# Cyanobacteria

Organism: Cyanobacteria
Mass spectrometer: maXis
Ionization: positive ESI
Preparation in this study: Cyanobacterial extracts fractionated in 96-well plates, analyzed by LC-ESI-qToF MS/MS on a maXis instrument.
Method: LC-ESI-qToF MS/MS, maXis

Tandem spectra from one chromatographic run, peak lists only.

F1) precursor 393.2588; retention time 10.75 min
very strong [above 70% of base peak]	146.106, 159.113, 391.196
strong [30-70%]	115.041, 133.104, 145.105, 149.017, 173.138, 189.155, 199.144, 210.990, 226.959, 233.231, 241.192, 255.204, 256.975, 262.281, 327.382

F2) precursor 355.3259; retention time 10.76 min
very strong [above 70% of base peak]	284.290
strong [30-70%]	141.012, 173.075, 187.053, 220.935, 266.288, 269.157, 274.291, 289.914, 312.323, 315.153, 330.880, 336.208, 337.351, 353.240, 353.272
medium [10-30%]	285.295

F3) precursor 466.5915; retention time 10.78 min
very strong [above 70% of base peak]	226.952, 265.962, 464.316
strong [30-70%]	120.984, 141.125, 185.147, 210.118, 214.211, 233.225, 258.041, 294.194, 377.187, 420.325, 435.757, 463.286, 463.395, 463.432, 463.772

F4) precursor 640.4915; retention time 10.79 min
very strong [above 70% of base peak]	158.971, 226.944, 413.243
strong [30-70%]	143.032, 175.128, 216.934, 221.912, 252.101, 272.129, 306.888, 362.932, 372.161, 432.974, 441.312, 557.213, 636.717, 637.762, 637.887

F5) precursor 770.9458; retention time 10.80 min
very strong [above 70% of base peak]	226.949
strong [30-70%]	158.963, 362.926, 430.917, 498.901
medium [10-30%]	70.042, 149.019, 247.955, 255.064, 323.129, 387.796, 399.215, 494.561, 566.883, 582.953, 634.535, 685.368, 769.440

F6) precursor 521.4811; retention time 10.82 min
very strong [above 70% of base peak]	441.302
strong [30-70%]	442.305
medium [10-30%]	132.987, 184.890, 196.990, 252.877, 277.220, 388.832, 406.369, 455.317, 477.307, 485.327, 491.397, 503.290, 510.127, 519.307, 519.377, 519.809

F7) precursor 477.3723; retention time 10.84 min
very strong [above 70% of base peak]	98.097, 128.043, 441.296, 474.322
strong [30-70%]	158.971, 186.880, 226.951, 242.304, 275.179, 311.294, 331.171, 337.125, 339.156, 348.714, 409.208, 420.224, 460.279, 475.284

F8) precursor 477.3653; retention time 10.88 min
very strong [above 70% of base peak]	183.078, 226.966, 242.277, 256.302, 277.206, 415.262, 441.290, 447.350, 475.301
strong [30-70%]	127.146, 161.132, 177.110, 235.129, 261.130, 273.097, 310.193, 339.167, 460.281

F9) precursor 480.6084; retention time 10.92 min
very strong [above 70% of base peak]	441.296
strong [30-70%]	442.300
weak [below 10%]	107.967, 226.952, 242.911, 243.951, 247.204, 254.271, 255.297, 284.330, 289.199, 378.991, 408.107, 439.309, 440.348, 442.344, 443.527, 477.142

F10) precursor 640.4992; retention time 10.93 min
very strong [above 70% of base peak]	226.951, 283.266, 570.316, 640.505
strong [30-70%]	129.989, 221.080, 233.149, 237.045, 251.212, 263.243, 336.924, 363.924, 430.922, 469.929, 566.601, 571.300, 574.391, 606.385

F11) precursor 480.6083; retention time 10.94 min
very strong [above 70% of base peak]	441.297
medium [10-30%]	127.148, 149.026, 155.064, 242.284, 258.271, 328.384, 343.224, 396.148, 442.299, 462.294, 477.302, 478.181, 478.507
weak [below 10%]	284.330, 317.077, 343.910, 433.327

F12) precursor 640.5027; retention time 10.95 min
very strong [above 70% of base peak]	142.063, 226.951, 502.140, 637.420
strong [30-70%]	228.954, 265.957, 283.257, 298.023, 301.174, 337.141, 355.292, 368.963, 397.095, 540.890, 569.304, 593.576, 605.370, 638.397

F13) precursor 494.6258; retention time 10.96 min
very strong [above 70% of base peak]	226.951
medium [10-30%]	127.043, 158.964, 242.283, 358.188, 362.929, 455.315, 492.545
weak [below 10%]	143.027, 215.097, 270.307, 301.116, 345.139, 359.236, 378.104, 429.199, 455.405, 457.195

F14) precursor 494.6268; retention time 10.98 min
very strong [above 70% of base peak]	226.953, 455.310
strong [30-70%]	242.284, 362.931, 456.318, 492.300, 492.551
medium [10-30%]	210.119, 221.143, 254.805, 270.313, 294.937, 315.157, 409.151, 429.113, 463.271, 463.794, 478.521

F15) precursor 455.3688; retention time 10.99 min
very strong [above 70% of base peak]	315.161, 320.861, 329.153, 413.269
strong [30-70%]	184.882, 201.036, 205.002, 226.954, 257.090, 317.954, 318.870, 321.877, 322.851, 330.176, 389.180, 453.252, 453.799

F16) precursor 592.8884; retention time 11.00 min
very strong [above 70% of base peak]	173.076
strong [30-70%]	226.954, 252.873, 254.967, 270.983, 283.184, 320.861, 388.844, 455.311, 456.313, 520.599, 525.285, 526.289, 550.831, 559.811, 589.406, 590.452, 590.880

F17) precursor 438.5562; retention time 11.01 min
very strong [above 70% of base peak]	95.084, 165.012, 167.138, 215.261, 217.155, 236.997, 242.290, 256.291, 271.324, 301.217, 320.198, 346.140, 371.170, 371.258, 434.481, 435.656, 437.023
strong [30-70%]	227.125

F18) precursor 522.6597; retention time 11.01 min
very strong [above 70% of base peak]	184.888, 268.299, 320.859, 520.582
strong [30-70%]	129.982, 140.088, 255.912, 270.320, 282.317, 361.179, 385.232, 387.861, 388.855, 441.294, 442.290, 485.298, 520.308, 520.525

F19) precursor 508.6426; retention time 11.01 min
very strong [above 70% of base peak]	441.299, 442.303
strong [30-70%]	200.968, 226.942, 256.294, 308.894, 371.154, 379.911, 424.170, 437.252, 438.246, 453.800, 458.815, 459.289, 473.326, 502.762, 504.817, 505.513

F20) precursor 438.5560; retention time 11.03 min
very strong [above 70% of base peak]	258.874, 371.173, 418.680
strong [30-70%]	149.020, 185.883, 189.120, 203.058, 242.284, 284.324, 288.926, 315.154, 325.062, 325.798, 351.123, 359.373, 381.173, 436.215

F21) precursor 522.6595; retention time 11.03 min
very strong [above 70% of base peak]	320.858, 455.320, 456.323
strong [30-70%]	108.083, 122.102, 184.891, 226.948, 256.265, 268.306, 270.315, 276.087, 283.312, 315.158, 400.223, 415.108, 444.304, 453.397, 520.576

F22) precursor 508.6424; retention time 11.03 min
very strong [above 70% of base peak]	441.299
strong [30-70%]	111.045, 166.093, 197.975, 228.227, 251.168, 254.135, 256.296, 265.972, 284.298, 306.893, 421.212, 442.304, 443.295, 505.302, 505.344, 506.331, 506.521

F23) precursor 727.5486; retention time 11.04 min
very strong [above 70% of base peak]	685.432
strong [30-70%]	226.948, 311.259, 320.864, 362.935, 389.155, 592.818, 644.380, 660.824, 686.438, 725.442, 725.579, 725.644
medium [10-30%]	158.964, 201.872, 252.873, 368.816, 687.488

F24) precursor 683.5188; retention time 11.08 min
very strong [above 70% of base peak]	430.912, 679.454
strong [30-70%]	144.933, 200.976, 263.113, 294.957, 302.939, 310.918, 319.108, 391.217, 482.835, 491.183, 548.200, 613.339, 614.329, 614.369, 680.891, 681.302

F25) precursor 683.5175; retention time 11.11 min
very strong [above 70% of base peak]	158.963, 613.345
strong [30-70%]	129.980, 226.951, 265.954, 274.891, 304.861, 305.159, 362.135, 430.916, 447.922, 455.315, 515.345, 524.902, 614.888, 624.850, 681.363, 681.425

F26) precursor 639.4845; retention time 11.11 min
very strong [above 70% of base peak]	569.311
strong [30-70%]	279.197, 336.942, 378.914, 637.334, 637.890
medium [10-30%]	184.069, 184.896, 201.072, 283.255, 311.290, 320.870, 369.086, 430.929, 455.309, 513.305, 598.708, 637.461

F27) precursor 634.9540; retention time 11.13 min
very strong [above 70% of base peak]	226.950, 430.915
strong [30-70%]	158.964
medium [10-30%]	159.970, 195.058, 227.956, 228.973, 265.970, 294.886, 326.927, 335.196, 359.871, 362.927, 363.046, 485.293, 498.904, 570.320, 598.889

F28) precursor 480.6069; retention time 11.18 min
very strong [above 70% of base peak]	441.298
strong [30-70%]	149.024, 478.485
medium [10-30%]	177.102, 189.090, 210.111, 226.954, 245.038, 258.282, 273.011, 293.164, 410.979, 411.225, 431.901, 442.297, 464.526, 478.083, 478.796

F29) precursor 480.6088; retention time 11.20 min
very strong [above 70% of base peak]	441.297
medium [10-30%]	193.119, 236.978, 254.280, 259.279, 267.167, 307.175, 307.206, 373.188, 402.255, 409.370, 410.990, 437.255, 440.761, 473.000, 477.081, 478.277, 478.503

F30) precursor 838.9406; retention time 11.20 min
very strong [above 70% of base peak]	226.949
medium [10-30%]	114.896, 158.963, 227.948, 228.960, 265.957, 362.933, 430.914, 566.880, 567.883, 634.878, 702.859
weak [below 10%]	158.992, 227.007, 257.071, 401.944, 566.947, 706.904

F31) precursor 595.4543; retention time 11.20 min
very strong [above 70% of base peak]	226.950, 362.931, 525.285
strong [30-70%]	253.884, 303.146, 324.315, 325.057, 327.008, 348.163, 374.231, 424.197, 430.895, 464.536, 519.336, 526.304, 539.314, 593.290, 593.403

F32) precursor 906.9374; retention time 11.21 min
very strong [above 70% of base peak]	226.949
strong [30-70%]	362.926, 770.844
medium [10-30%]	90.980, 158.963, 205.130, 209.085, 222.797, 320.848, 430.910, 455.317, 469.928, 634.867, 702.862, 838.829, 888.691, 903.568, 904.585

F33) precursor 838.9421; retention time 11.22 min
very strong [above 70% of base peak]	226.951
strong [30-70%]	566.885
medium [10-30%]	158.960, 227.954, 294.941, 362.923, 430.911, 498.913, 537.912, 634.873, 702.863, 703.862, 770.866, 771.489, 772.492
weak [below 10%]	265.970, 567.873, 826.838

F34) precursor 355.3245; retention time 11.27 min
very strong [above 70% of base peak]	353.306
strong [30-70%]	216.958, 221.919, 223.089, 270.993, 285.003, 315.152, 353.271

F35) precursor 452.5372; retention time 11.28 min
very strong [above 70% of base peak]	228.231, 450.309
strong [30-70%]	151.114, 183.212, 200.200, 282.944, 282.967, 314.134, 363.163, 385.185, 387.289, 390.176, 394.215, 413.181, 415.279, 431.264, 450.250, 450.994

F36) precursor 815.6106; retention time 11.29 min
very strong [above 70% of base peak]	226.952
strong [30-70%]	151.111, 200.960, 268.975, 336.931, 362.923, 427.248, 447.896, 495.839, 678.516
medium [10-30%]	252.881, 255.933, 265.955, 294.937, 455.322, 725.603, 745.494, 811.549

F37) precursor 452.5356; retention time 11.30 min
very strong [above 70% of base peak]	144.141, 161.016, 200.199, 206.052, 228.237, 235.239, 315.154, 371.188, 381.300, 393.204
strong [30-70%]	201.208, 239.149, 249.100, 326.070, 343.140, 387.198, 449.165, 450.186

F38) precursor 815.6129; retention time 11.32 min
very strong [above 70% of base peak]	159.003, 227.004
strong [30-70%]	128.098, 129.879, 175.142, 201.013, 228.011, 252.943, 255.280, 255.766, 266.028, 274.015, 285.139, 306.051, 402.051, 609.023, 731.713, 813.844

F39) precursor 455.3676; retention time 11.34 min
very strong [above 70% of base peak]	452.711, 453.722
medium [10-30%]	122.153, 160.051, 182.041, 185.199, 238.219, 253.005, 273.200, 283.081, 332.326, 390.461, 414.491, 452.535, 453.444, 453.507, 453.827, 455.363

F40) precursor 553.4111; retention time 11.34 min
very strong [above 70% of base peak]	497.532, 498.536, 551.635
medium [10-30%]	141.124, 441.441, 499.547, 550.865, 550.908
weak [below 10%]	172.000, 217.038, 293.230, 327.381, 352.986, 353.065, 421.099, 465.390, 465.486, 517.576

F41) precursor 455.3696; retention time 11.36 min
very strong [above 70% of base peak]	141.169, 200.252, 201.095, 217.136, 320.944, 335.233, 352.394, 413.366
strong [30-70%]	213.024, 227.011, 228.291, 229.288, 261.128, 303.262, 313.258, 371.056, 385.278, 452.411

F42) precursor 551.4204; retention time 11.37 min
very strong [above 70% of base peak]	481.385
strong [30-70%]	168.116, 173.062, 319.382, 482.384, 497.411, 503.362
medium [10-30%]	185.098, 199.186, 207.194, 216.975, 238.039, 259.180, 385.274, 435.454, 441.406, 464.653, 465.371

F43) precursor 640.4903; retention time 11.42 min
very strong [above 70% of base peak]	255.230, 283.257
strong [30-70%]	122.094, 129.991, 165.016, 190.905, 193.045, 226.947, 300.895, 362.939, 367.269, 371.345, 375.197, 430.914, 554.367, 567.392, 637.563, 638.692

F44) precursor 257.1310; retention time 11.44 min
very strong [above 70% of base peak]	189.084, 239.140, 255.114

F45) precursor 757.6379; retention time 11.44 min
very strong [above 70% of base peak]	226.953, 755.454
strong [30-70%]	158.962, 227.209, 228.955, 279.191, 341.208, 430.907, 478.923
medium [10-30%]	94.064, 184.899, 227.950, 229.205, 265.956, 412.780, 488.854, 543.019, 552.720

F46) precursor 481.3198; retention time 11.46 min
very strong [above 70% of base peak]	441.299, 442.298
strong [30-70%]	199.088, 203.910, 226.121, 227.197, 254.141, 289.698, 405.343, 417.147, 431.772, 443.303, 446.781, 447.745, 452.492, 478.504, 479.356, 479.776

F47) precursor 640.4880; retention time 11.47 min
very strong [above 70% of base peak]	413.234, 569.319, 637.407
strong [30-70%]	122.098, 127.034, 158.975, 177.112, 281.182, 283.262, 301.166, 336.926, 383.324, 399.209, 451.513, 476.956, 551.327, 637.424, 638.642

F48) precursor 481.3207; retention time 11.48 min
very strong [above 70% of base peak]	441.298
medium [10-30%]	90.977, 107.076, 129.056, 129.987, 226.957, 228.266, 242.307, 257.307, 258.275, 285.268, 315.171, 410.144, 442.303, 443.184, 452.194, 478.391, 479.247

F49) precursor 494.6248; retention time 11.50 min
very strong [above 70% of base peak]	226.950
strong [30-70%]	455.315
medium [10-30%]	141.161, 242.279, 259.108, 268.297, 362.924, 385.232, 430.921, 456.321, 457.299, 465.782, 489.308, 491.189, 491.307
weak [below 10%]	183.067, 270.314, 491.251

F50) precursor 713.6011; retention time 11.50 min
very strong [above 70% of base peak]	226.950, 320.858, 374.247, 711.577
strong [30-70%]	129.989, 151.148, 158.962, 232.934, 238.909, 265.962, 283.258, 298.210, 508.934, 552.328, 554.359, 626.354, 634.879, 711.426

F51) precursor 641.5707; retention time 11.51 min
very strong [above 70% of base peak]	639.409
weak [below 10%]	121.101, 122.094, 133.086, 158.970, 226.945, 242.921, 265.965, 301.220, 326.038, 347.166, 421.212, 422.888, 427.232, 504.937, 605.392, 611.415, 623.698

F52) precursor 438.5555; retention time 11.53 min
very strong [above 70% of base peak]	304.990, 371.172
strong [30-70%]	171.115, 196.115, 212.889, 213.255, 214.253, 228.101, 242.287, 243.287, 300.965, 341.090, 367.132, 372.152, 377.967, 391.030, 404.703, 435.225

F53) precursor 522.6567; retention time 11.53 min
very strong [above 70% of base peak]	520.549
strong [30-70%]	184.891, 252.874, 270.279, 284.289, 320.860, 506.560
medium [10-30%]	88.089, 183.096, 259.111, 268.307, 294.302, 354.359, 441.306, 455.315, 478.527, 485.289, 520.327

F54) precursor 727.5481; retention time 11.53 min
very strong [above 70% of base peak]	685.433
strong [30-70%]	226.947, 252.873, 284.825, 300.993, 311.323, 333.177, 451.180, 484.377, 540.902, 657.357, 659.695, 687.454, 690.496, 725.020, 725.583, 725.762, 725.915

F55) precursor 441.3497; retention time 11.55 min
very strong [above 70% of base peak]	438.503, 439.508
medium [10-30%]	438.244
weak [below 10%]	90.975, 122.097, 175.951, 211.011, 214.258, 242.286, 286.306, 295.200, 316.161, 324.362, 343.099, 372.378, 395.045, 439.236, 439.285

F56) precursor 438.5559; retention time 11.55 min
very strong [above 70% of base peak]	108.083, 129.988, 167.009, 242.284, 286.304
strong [30-70%]	178.104, 186.214, 214.254, 232.971, 240.267, 253.872, 291.934, 300.972, 304.979, 355.187, 371.231, 436.213, 436.969

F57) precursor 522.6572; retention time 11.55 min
very strong [above 70% of base peak]	270.323, 455.306, 520.544, 520.581
strong [30-70%]	82.906, 145.146, 216.929, 243.135, 270.171, 270.282, 320.862, 330.850, 385.184, 388.846, 442.309, 490.809, 503.311, 519.306

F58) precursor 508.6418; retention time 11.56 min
very strong [above 70% of base peak]	129.987, 226.948, 270.317, 441.294
strong [30-70%]	68.024, 109.099, 158.957, 200.099, 236.975, 254.289, 256.305, 372.163, 437.235, 438.253, 440.236, 453.785, 469.331, 469.476

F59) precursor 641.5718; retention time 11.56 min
very strong [above 70% of base peak]	639.409
medium [10-30%]	122.094, 639.511
weak [below 10%]	108.081, 115.060, 186.078, 228.955, 283.263, 301.987, 331.964, 352.794, 362.933, 393.220, 420.893, 435.223, 527.331, 553.297, 606.386

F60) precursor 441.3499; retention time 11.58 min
very strong [above 70% of base peak]	438.502
strong [30-70%]	439.504
medium [10-30%]	261.125, 286.306, 438.233, 439.236
weak [below 10%]	215.086, 226.954, 229.132, 254.141, 275.122, 287.304, 315.149, 331.173, 371.160, 400.979, 401.274, 436.144

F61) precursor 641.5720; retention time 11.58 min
very strong [above 70% of base peak]	639.403
medium [10-30%]	226.946
weak [below 10%]	122.098, 142.873, 158.963, 216.913, 235.052, 242.161, 283.255, 284.272, 321.857, 366.948, 374.168, 458.920, 527.896, 578.384, 638.643, 639.523

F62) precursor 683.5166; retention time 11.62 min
very strong [above 70% of base peak]	226.954
strong [30-70%]	174.934, 197.977, 216.858, 271.894, 354.346, 413.342, 447.918, 451.229, 551.597, 601.273, 613.342, 642.829, 661.421, 680.320, 680.430, 680.606, 683.523

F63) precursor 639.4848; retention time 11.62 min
very strong [above 70% of base peak]	226.954
strong [30-70%]	122.098, 569.320, 571.322, 637.407
medium [10-30%]	155.070, 199.164, 221.021, 362.919, 407.018, 408.107, 432.914, 558.545, 576.400, 591.292, 595.488, 636.521, 637.236

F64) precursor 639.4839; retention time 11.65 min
very strong [above 70% of base peak]	283.261, 401.923, 569.313
strong [30-70%]	129.998, 173.076, 177.109, 197.978, 201.072, 214.156, 217.078, 226.950, 303.140, 351.226, 363.928, 469.923, 570.327, 607.347, 637.346

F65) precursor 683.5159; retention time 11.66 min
very strong [above 70% of base peak]	226.950
strong [30-70%]	224.974, 229.108, 284.814, 287.153, 304.159, 311.298, 326.958, 362.917, 365.030, 404.394, 545.112, 612.990, 613.338, 642.452, 675.451, 680.435, 681.367

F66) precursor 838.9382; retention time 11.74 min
very strong [above 70% of base peak]	226.951
strong [30-70%]	430.914, 566.891, 702.865
medium [10-30%]	158.965, 265.962, 294.938, 362.928, 431.943, 498.905, 537.908, 634.877, 636.445, 770.849, 771.484, 772.488
weak [below 10%]	567.886, 640.903

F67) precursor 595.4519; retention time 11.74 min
very strong [above 70% of base peak]	226.951, 362.929
strong [30-70%]	184.883, 216.098, 252.873, 270.316, 294.941, 310.312, 409.730, 430.928, 456.847, 492.545, 525.282, 526.285, 550.583, 551.590, 584.928, 593.371

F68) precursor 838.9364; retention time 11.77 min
very strong [above 70% of base peak]	226.951
strong [30-70%]	362.924, 566.890, 702.861
medium [10-30%]	61.910, 158.963, 265.965, 294.933, 401.941, 430.912, 431.905, 498.903, 568.892, 634.878, 770.858, 771.480, 772.484, 773.505

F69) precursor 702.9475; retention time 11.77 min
very strong [above 70% of base peak]	226.951, 430.914
strong [30-70%]	158.961, 362.924
medium [10-30%]	90.977, 129.986, 144.158, 149.025, 179.069, 294.935, 401.938, 432.917, 498.896, 566.893, 634.873, 639.413, 701.388
weak [below 10%]	635.370

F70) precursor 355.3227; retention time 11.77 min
very strong [above 70% of base peak]	98.022, 213.075, 218.926, 257.087, 283.168, 351.159, 353.157
strong [30-70%]	187.065, 353.250

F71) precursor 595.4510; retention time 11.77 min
very strong [above 70% of base peak]	525.291
strong [30-70%]	127.034, 156.078, 158.962, 226.950, 242.934, 362.923, 526.285, 527.281, 538.636, 592.366, 593.301, 593.339
medium [10-30%]	172.106, 174.077, 296.333, 430.903, 469.250

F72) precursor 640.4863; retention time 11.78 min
very strong [above 70% of base peak]	160.973, 283.261, 305.010, 401.939, 515.879, 569.318, 638.394
strong [30-70%]	158.977, 177.170, 216.097, 336.902, 352.794, 371.165, 399.268, 469.925, 557.260, 591.316, 638.668

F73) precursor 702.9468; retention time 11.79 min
very strong [above 70% of base peak]	226.951, 430.914
strong [30-70%]	158.964, 362.922
medium [10-30%]	104.904, 185.127, 294.933, 498.900, 566.883, 698.979, 699.523, 700.557, 701.392
weak [below 10%]	129.982, 173.078, 293.224, 400.921, 639.443

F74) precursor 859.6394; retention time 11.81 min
very strong [above 70% of base peak]	226.953
medium [10-30%]	147.009, 174.940, 205.057, 227.957, 257.092, 314.961, 362.919, 375.890, 383.236, 407.961, 425.324, 438.520, 442.292, 498.926, 515.883, 719.863, 787.842
